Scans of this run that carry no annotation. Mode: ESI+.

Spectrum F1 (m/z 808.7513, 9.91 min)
* 59.063 = 100
* 60.066 = 6
* 184.073 = 32
* 493.424 = 4
* 495.437 = 10
* 519.438 = 13
* 521.456 = 6
* 547.465 = 9
* 549.483 = 8
* 575.499 = 11
* 577.518 = 5
* 579.530 = 6
* 625.511 = 10
* 749.504 = 11
* 773.624 = 6

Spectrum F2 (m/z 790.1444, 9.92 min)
* 123.118 = 7
* 183.172 = 7
* 184.074 = 70
* 205.157 = 13
* 233.190 = 6
* 239.240 = 14
* 252.275 = 6
* 257.212 = 6
* 313.269 = 7
* 490.505 = 7
* 491.409 = 20
* 492.502 = 33
* 492.523 = 30
* 493.424 = 22
* 495.435 = 37
* 510.536 = 12
* 517.425 = 93
* 519.444 = 13
* 523.470 = 100
* 537.328 = 12
* 545.456 = 58
* 547.474 = 8
* 549.492 = 19
* 551.490 = 22
* 551.514 = 73
* 573.474 = 21
* 575.506 = 48
* 577.515 = 33
* 603.523 = 6
* 605.541 = 10
* 755.663 = 11
* 756.559 = 32
* 772.551 = 12
* 772.724 = 24
* 772.761 = 32
* 773.668 = 36

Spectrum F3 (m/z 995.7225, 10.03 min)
* 116.967 = 3
* 195.035 = 100
* 311.238 = 2
* 647.507 = 2
* 648.502 = 8
* 649.513 = 18
* 650.519 = 33
* 673.513 = 2
* 674.515 = 5
* 695.503 = 2
* 696.509 = 2
* 875.693 = 1
* 978.743 = 4
* 978.773 = 3

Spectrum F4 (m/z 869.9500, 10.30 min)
* 263.241 = 6
* 313.270 = 10
* 523.477 = 7
* 524.470 = 18
* 524.495 = 7
* 535.470 = 54
* 537.488 = 90
* 547.463 = 21
* 547.483 = 13
* 548.465 = 5
* 548.488 = 5
* 549.486 = 47
* 551.506 = 5
* 552.493 = 6
* 554.515 = 11
* 561.486 = 92
* 561.517 = 8
* 563.502 = 49
* 572.480 = 15
* 572.571 = 20
* 574.490 = 5
* 575.466 = 5
* 575.502 = 100
* 576.503 = 17
* 577.508 = 20
* 577.540 = 5
* 589.521 = 37
* 596.464 = 14
* 597.482 = 5
* 599.491 = 6
* 624.500 = 5
* 787.669 = 5
* 801.710 = 5
* 811.612 = 26
* 852.688 = 13
* 852.805 = 11

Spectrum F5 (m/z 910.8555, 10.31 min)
* 203.178 = 4
* 262.254 = 5
* 264.268 = 3
* 269.226 = 5
* 287.238 = 8
* 313.265 = 3
* 325.272 = 2
* 327.290 = 5
* 337.270 = 4
* 339.289 = 4
* 537.489 = 5
* 549.481 = 2
* 561.485 = 3
* 563.502 = 14
* 575.508 = 3
* 577.517 = 8
* 587.502 = 3
* 589.517 = 100
* 591.531 = 13
* 599.500 = 2
* 601.517 = 4
* 606.615 = 3
* 611.497 = 19
* 612.604 = 10
* 613.515 = 23
* 615.530 = 2
* 623.499 = 26
* 625.518 = 14
* 628.597 = 2
* 630.613 = 4
* 637.514 = 11
* 651.534 = 7
* 828.719 = 5
* 892.841 = 56
* 893.756 = 42
* 907.843 = 2

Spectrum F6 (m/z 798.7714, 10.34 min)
* 211.206 = 1
* 239.237 = 2
* 240.240 = 1
* 495.440 = 1
* 496.442 = 3
* 497.443 = 4
* 523.471 = 32
* 524.474 = 95
* 525.477 = 100
* 551.502 = 12
* 552.506 = 48
* 553.509 = 59
* 580.536 = 2
* 581.538 = 4
* 796.187 = 1

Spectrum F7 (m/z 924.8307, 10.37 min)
* 201.164 = 2
* 203.179 = 2
* 215.179 = 2
* 239.237 = 2
* 263.236 = 2
* 265.252 = 3
* 287.236 = 3
* 289.252 = 2
* 295.242 = 3
* 297.257 = 4
* 313.260 = 15
* 315.267 = 8
* 337.273 = 3
* 339.289 = 7
* 369.279 = 2
* 371.292 = 2
* 549.484 = 4
* 575.501 = 69
* 577.516 = 63
* 578.520 = 10
* 579.522 = 9
* 599.502 = 5
* 601.517 = 23
* 603.532 = 32
* 623.499 = 6
* 624.504 = 2
* 625.516 = 79
* 627.532 = 59
* 629.547 = 6
* 643.526 = 2
* 650.520 = 2
* 651.531 = 100
* 653.545 = 6
* 889.759 = 9
* 907.770 = 98
* 921.822 = 6

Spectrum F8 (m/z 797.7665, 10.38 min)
* 239.238 = 2
* 495.440 = 2
* 496.443 = 4
* 523.472 = 56
* 524.475 = 100
* 551.502 = 25
* 552.506 = 57
* 579.537 = 1
* 580.538 = 4
* 795.176 = 1

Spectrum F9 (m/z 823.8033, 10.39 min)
* 211.206 = 2
* 237.220 = 1
* 239.238 = 3
* 240.241 = 1
* 265.253 = 2
* 266.255 = 1
* 313.274 = 2
* 314.276 = 1
* 521.456 = 3
* 522.458 = 5
* 523.471 = 54
* 524.474 = 73
* 548.727 = 2
* 549.486 = 74
* 550.489 = 100
* 551.502 = 30
* 552.505 = 51
* 577.518 = 40
* 578.520 = 73
* 580.534 = 2
* 606.552 = 3
* 806.729 = 5
* 821.110 = 4

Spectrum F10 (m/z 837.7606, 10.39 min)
* 59.063 = 4
* 239.237 = 1
* 265.252 = 1
* 266.251 = 1
* 523.469 = 3
* 524.474 = 4
* 537.487 = 6
* 538.490 = 12
* 539.491 = 1
* 540.491 = 1
* 549.484 = 5
* 550.489 = 7
* 551.496 = 2
* 552.503 = 3
* 557.500 = 1
* 563.502 = 8
* 564.508 = 16
* 565.514 = 1
* 566.520 = 2
* 575.497 = 1
* 577.515 = 6
* 578.521 = 14
* 581.506 = 1
* 591.529 = 1
* 592.539 = 2
* 820.732 = 1
* 835.078 = 1
* 837.763 = 100

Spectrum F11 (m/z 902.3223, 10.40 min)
* 269.226 = 4
* 314.284 = 5
* 315.283 = 8
* 339.291 = 5
* 340.292 = 5
* 537.487 = 4
* 554.524 = 7
* 576.521 = 5
* 577.499 = 7
* 577.523 = 5
* 578.518 = 46
* 579.527 = 64
* 580.523 = 34
* 581.522 = 5
* 587.516 = 5
* 589.521 = 17
* 591.528 = 4
* 596.852 = 10
* 597.865 = 62
* 599.495 = 12
* 600.507 = 9
* 601.515 = 53
* 602.517 = 77
* 603.526 = 32
* 604.535 = 35
* 605.527 = 13
* 606.554 = 4
* 613.520 = 5
* 613.889 = 35
* 626.523 = 12
* 627.522 = 17
* 628.525 = 22
* 630.546 = 4
* 884.773 = 34
* 885.769 = 14
* 902.322 = 100

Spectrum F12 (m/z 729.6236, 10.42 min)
* 59.062 = 31
* 729.628 = 100

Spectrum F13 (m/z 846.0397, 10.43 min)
* 159.118 = 6
* 263.242 = 8
* 524.499 = 8
* 545.442 = 8
* 546.558 = 6
* 546.580 = 3
* 547.463 = 20
* 547.481 = 21
* 548.461 = 11
* 549.484 = 64
* 549.520 = 3
* 550.555 = 6
* 551.473 = 3
* 551.494 = 14
* 551.511 = 13
* 572.484 = 17
* 573.485 = 100
* 575.488 = 4
* 575.501 = 30
* 600.507 = 19
* 601.522 = 6
* 601.542 = 6
* 787.569 = 7
* 829.701 = 14

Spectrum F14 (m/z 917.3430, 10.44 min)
* 610.875 = 2
* 610.923 = 1
* 611.879 = 17
* 612.883 = 100
* 613.890 = 75
* 614.895 = 10
* 914.395 = 2
* 917.342 = 86

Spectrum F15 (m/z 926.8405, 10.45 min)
* 203.180 = 6
* 269.226 = 6
* 270.230 = 5
* 287.236 = 9
* 288.240 = 8
* 313.255 = 5
* 314.260 = 5
* 339.290 = 8
* 340.291 = 6
* 341.302 = 6
* 552.505 = 5
* 576.506 = 6
* 577.515 = 16
* 578.521 = 34
* 579.524 = 33
* 601.515 = 6
* 602.527 = 5
* 603.532 = 36
* 604.538 = 95
* 605.540 = 100
* 606.549 = 7
* 607.556 = 6
* 612.880 = 5
* 613.887 = 4
* 623.502 = 5
* 624.503 = 17
* 625.510 = 33
* 626.521 = 39
* 627.524 = 61
* 628.536 = 18
* 629.542 = 27
* 652.534 = 28
* 653.539 = 35
* 891.772 = 8
* 909.779 = 99
* 923.825 = 6

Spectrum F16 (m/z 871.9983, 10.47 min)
* 261.220 = 8
* 263.236 = 6
* 269.229 = 8
* 287.236 = 10
* 313.277 = 15
* 314.272 = 9
* 524.464 = 5
* 549.489 = 16
* 550.482 = 15
* 551.502 = 91
* 552.498 = 15
* 571.468 = 10
* 572.461 = 4
* 572.472 = 4
* 572.572 = 24
* 573.482 = 32
* 574.491 = 21
* 575.502 = 100
* 576.508 = 29
* 577.520 = 46
* 578.498 = 4
* 578.527 = 7
* 597.475 = 8
* 597.492 = 7
* 598.482 = 28
* 598.586 = 6
* 598.658 = 5
* 599.501 = 99
* 600.492 = 5
* 601.506 = 5
* 601.529 = 12
* 813.655 = 11
* 813.679 = 5
* 854.731 = 25
* 854.826 = 11
* 855.739 = 28

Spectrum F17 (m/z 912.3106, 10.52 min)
* 203.179 = 1
* 264.268 = 1
* 287.243 = 1
* 327.286 = 1
* 339.279 = 1
* 537.487 = 3
* 549.477 = 1
* 551.503 = 2
* 563.501 = 5
* 565.512 = 2
* 577.517 = 3
* 589.518 = 1
* 591.533 = 9
* 599.496 = 1
* 606.852 = 2
* 607.852 = 21
* 608.857 = 26
* 609.864 = 21
* 609.922 = 1
* 610.867 = 20
* 611.499 = 1
* 611.877 = 11
* 612.881 = 6
* 613.514 = 3
* 613.890 = 3
* 614.622 = 1
* 625.516 = 3
* 627.532 = 1
* 630.611 = 1
* 639.518 = 1
* 894.864 = 5
* 895.770 = 3
* 912.313 = 100

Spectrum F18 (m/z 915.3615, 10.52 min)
* 59.063 = 7
* 609.865 = 10
* 610.872 = 95
* 611.878 = 100
* 612.884 = 63
* 613.891 = 23
* 614.896 = 3
* 896.866 = 1
* 912.370 = 1

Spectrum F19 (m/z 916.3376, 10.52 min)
* 59.063 = 2
* 610.872 = 6
* 611.877 = 61
* 612.885 = 53
* 613.889 = 21
* 614.891 = 2
* 913.389 = 1
* 916.337 = 100

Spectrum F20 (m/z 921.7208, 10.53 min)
* 564.520 = 1
* 575.505 = 1
* 576.503 = 1
* 576.530 = 1
* 578.493 = 1
* 578.517 = 1
* 578.540 = 1
* 604.545 = 1
* 610.863 = 3
* 611.873 = 9
* 611.911 = 1
* 612.887 = 8
* 613.885 = 12
* 614.896 = 29
* 615.895 = 39
* 616.896 = 39
* 617.230 = 1
* 617.932 = 1
* 633.853 = 1
* 634.865 = 1
* 904.717 = 1
* 904.812 = 4
* 918.359 = 1
* 918.754 = 1
* 918.801 = 1
* 921.732 = 100

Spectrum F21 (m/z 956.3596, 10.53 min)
* 59.063 = 7
* 100.112 = 2
* 184.075 = 1
* 575.493 = 2
* 576.482 = 1
* 577.510 = 4
* 603.532 = 5
* 605.540 = 7
* 605.579 = 1
* 613.487 = 1
* 625.511 = 1
* 627.523 = 1
* 629.542 = 1
* 649.512 = 3
* 649.537 = 1
* 651.506 = 1
* 651.539 = 4
* 653.525 = 1
* 653.541 = 1
* 671.497 = 1
* 677.560 = 1
* 699.545 = 1
* 762.594 = 3
* 933.790 = 2
* 939.790 = 3
* 953.595 = 1
* 953.625 = 1
* 956.353 = 100

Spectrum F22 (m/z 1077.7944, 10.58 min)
* 116.968 = 4
* 184.070 = 2
* 195.036 = 87
* 217.019 = 4
* 245.087 = 1
* 551.515 = 1
* 577.520 = 1
* 578.517 = 2
* 850.782 = 3
* 855.721 = 2
* 877.804 = 3
* 880.920 = 1
* 881.720 = 3
* 882.756 = 16
* 883.764 = 49
* 905.761 = 4
* 1017.718 = 2
* 1017.775 = 1
* 1030.826 = 2
* 1060.828 = 2
* 1076.239 = 1
* 1077.797 = 100

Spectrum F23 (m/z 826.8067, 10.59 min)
* 239.237 = 1
* 240.240 = 1
* 523.473 = 2
* 524.474 = 7
* 525.477 = 6
* 551.502 = 27
* 552.505 = 87
* 553.509 = 100
* 579.530 = 1
* 580.536 = 5
* 581.540 = 7

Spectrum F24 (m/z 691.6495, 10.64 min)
* 135.117 = 2
* 147.117 = 3
* 149.133 = 1
* 161.133 = 3
* 162.136 = 1
* 175.148 = 2
* 189.164 = 1
* 203.179 = 1
* 215.179 = 1
* 233.227 = 1
* 243.211 = 2
* 244.214 = 2
* 247.241 = 1
* 257.226 = 2
* 259.242 = 1
* 287.272 = 1
* 288.276 = 1
* 369.351 = 83
* 370.355 = 100
* 674.592 = 3

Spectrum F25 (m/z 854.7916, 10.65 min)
* 524.472 = 1
* 525.477 = 1
* 551.496 = 2
* 552.503 = 7
* 553.507 = 14
* 554.510 = 15
* 555.514 = 9
* 577.519 = 2
* 578.522 = 8
* 579.522 = 21
* 580.524 = 33
* 581.528 = 20
* 582.548 = 1
* 583.544 = 1
* 609.577 = 1
* 837.771 = 1
* 854.795 = 100

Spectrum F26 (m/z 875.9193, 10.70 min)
* 263.236 = 4
* 313.275 = 3
* 574.489 = 3
* 575.502 = 46
* 576.505 = 89
* 577.515 = 61
* 578.521 = 79
* 579.536 = 5
* 601.517 = 43
* 602.520 = 100
* 603.530 = 16
* 604.536 = 8
* 840.754 = 3
* 858.762 = 16
* 872.974 = 3

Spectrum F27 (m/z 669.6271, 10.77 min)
* 135.117 = 1
* 147.116 = 3
* 148.120 = 2
* 149.130 = 1
* 161.132 = 2
* 162.136 = 2
* 175.147 = 1
* 176.151 = 1
* 190.166 = 1
* 204.181 = 1
* 234.230 = 1
* 243.212 = 1
* 244.214 = 2
* 245.219 = 1
* 258.229 = 1
* 259.238 = 1
* 260.247 = 1
* 288.278 = 1
* 369.352 = 24
* 370.355 = 85
* 371.358 = 100
* 372.361 = 46
* 652.596 = 1
* 669.626 = 57

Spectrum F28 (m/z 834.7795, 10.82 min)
* 184.073 = 5
* 345.210 = 1
* 369.350 = 5
* 535.506 = 19
* 537.523 = 61
* 547.456 = 2
* 549.488 = 6
* 561.523 = 100
* 563.539 = 24
* 575.500 = 21
* 576.486 = 2
* 577.517 = 7
* 589.551 = 13
* 617.606 = 2
* 645.610 = 1
* 651.534 = 2
* 774.575 = 7
* 774.622 = 1
* 775.531 = 3
* 775.572 = 2
* 817.759 = 15
* 834.785 = 98

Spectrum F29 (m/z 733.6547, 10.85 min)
* 59.062 = 39
* 105.069 = 3
* 123.113 = 1
* 135.119 = 2
* 147.116 = 3
* 161.130 = 8
* 163.151 = 1
* 184.073 = 13
* 185.079 = 5
* 195.036 = 3
* 201.166 = 2
* 205.195 = 1
* 215.178 = 10
* 219.209 = 2
* 233.225 = 4
* 243.205 = 2
* 259.242 = 3
* 273.258 = 1
* 285.270 = 1
* 287.276 = 15
* 313.280 = 2
* 369.352 = 58
* 369.691 = 4
* 410.396 = 1
* 733.655 = 100

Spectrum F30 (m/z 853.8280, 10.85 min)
* 239.238 = 2
* 551.503 = 39
* 552.506 = 66
* 579.534 = 59
* 580.537 = 100
* 608.570 = 2
* 851.064 = 1

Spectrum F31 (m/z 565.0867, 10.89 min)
* 116.969 = 2
* 195.036 = 23
* 268.951 = 3
* 295.011 = 2
* 310.996 = 5
* 329.008 = 12
* 353.047 = 4
* 371.053 = 100
* 565.081 = 12

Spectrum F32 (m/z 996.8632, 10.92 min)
* 59.063 = 3
* 122.079 = 1
* 184.070 = 1
* 361.319 = 3
* 369.356 = 1
* 425.332 = 1
* 601.503 = 1
* 603.547 = 3
* 635.579 = 3
* 649.614 = 1
* 677.641 = 7
* 697.560 = 3
* 697.584 = 1
* 697.618 = 1
* 699.600 = 2
* 723.621 = 2
* 801.666 = 2
* 802.665 = 4
* 802.691 = 2
* 802.786 = 3
* 911.793 = 22
* 911.884 = 2
* 934.780 = 2
* 936.561 = 1
* 936.654 = 1
* 936.815 = 2
* 938.839 = 2
* 978.866 = 2
* 979.843 = 6
* 979.867 = 2
* 979.880 = 2
* 996.872 = 100

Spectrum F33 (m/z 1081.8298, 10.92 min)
* 116.967 = 4
* 184.072 = 2
* 195.035 = 81
* 369.349 = 2
* 370.347 = 1
* 1081.835 = 100

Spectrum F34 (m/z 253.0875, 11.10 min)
* 59.063 = 36
* 88.938 = 2
* 114.953 = 2
* 116.968 = 59
* 134.978 = 6
* 152.989 = 2
* 193.002 = 1
* 195.037 = 100
* 253.090 = 8

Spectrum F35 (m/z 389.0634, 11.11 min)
* 116.968 = 26
* 134.979 = 3
* 152.988 = 2
* 195.036 = 100
* 329.007 = 1
* 371.054 = 18
* 389.063 = 5

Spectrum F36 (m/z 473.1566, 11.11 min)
* 116.968 = 12
* 134.981 = 5
* 152.989 = 3
* 195.035 = 75
* 196.025 = 1
* 201.048 = 1
* 237.083 = 100
* 279.095 = 11
* 413.088 = 1
* 473.151 = 18

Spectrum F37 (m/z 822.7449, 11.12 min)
* 85.103 = 1
* 135.120 = 1
* 239.233 = 1
* 285.242 = 1
* 369.357 = 1
* 521.451 = 1
* 523.467 = 19
* 535.463 = 2
* 549.485 = 46
* 551.507 = 17
* 563.506 = 6
* 565.541 = 2
* 576.513 = 3
* 577.519 = 16
* 577.538 = 4
* 579.521 = 4
* 763.569 = 3
* 822.749 = 100

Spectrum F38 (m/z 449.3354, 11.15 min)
* 59.062 = 100
* 116.967 = 13
* 134.984 = 2
* 195.034 = 21
* 196.036 = 3
* 197.043 = 6
* 253.093 = 1
* 254.090 = 2
* 254.100 = 3
* 283.154 = 4
* 369.290 = 1
* 385.349 = 4
* 388.978 = 16
* 449.338 = 58

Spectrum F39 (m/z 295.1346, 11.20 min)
* 59.062 = 1
* 114.952 = 1
* 116.968 = 49
* 134.979 = 6
* 152.989 = 2
* 195.036 = 91
* 237.083 = 100
* 295.136 = 4

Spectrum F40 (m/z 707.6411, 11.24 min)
* 59.062 = 34
* 184.073 = 7
* 195.037 = 6
* 365.135 = 1
* 471.345 = 1
* 512.309 = 2
* 513.364 = 4
* 630.531 = 3
* 647.257 = 2
* 647.496 = 2
* 647.581 = 20
* 648.557 = 9
* 648.571 = 3
* 648.583 = 2
* 689.397 = 1
* 690.360 = 1
* 707.639 = 100

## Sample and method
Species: Homo sapiens
Method: positive mode QTOF
Material: fasted plasma
Clinical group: bipolar disorder (type I)
Study: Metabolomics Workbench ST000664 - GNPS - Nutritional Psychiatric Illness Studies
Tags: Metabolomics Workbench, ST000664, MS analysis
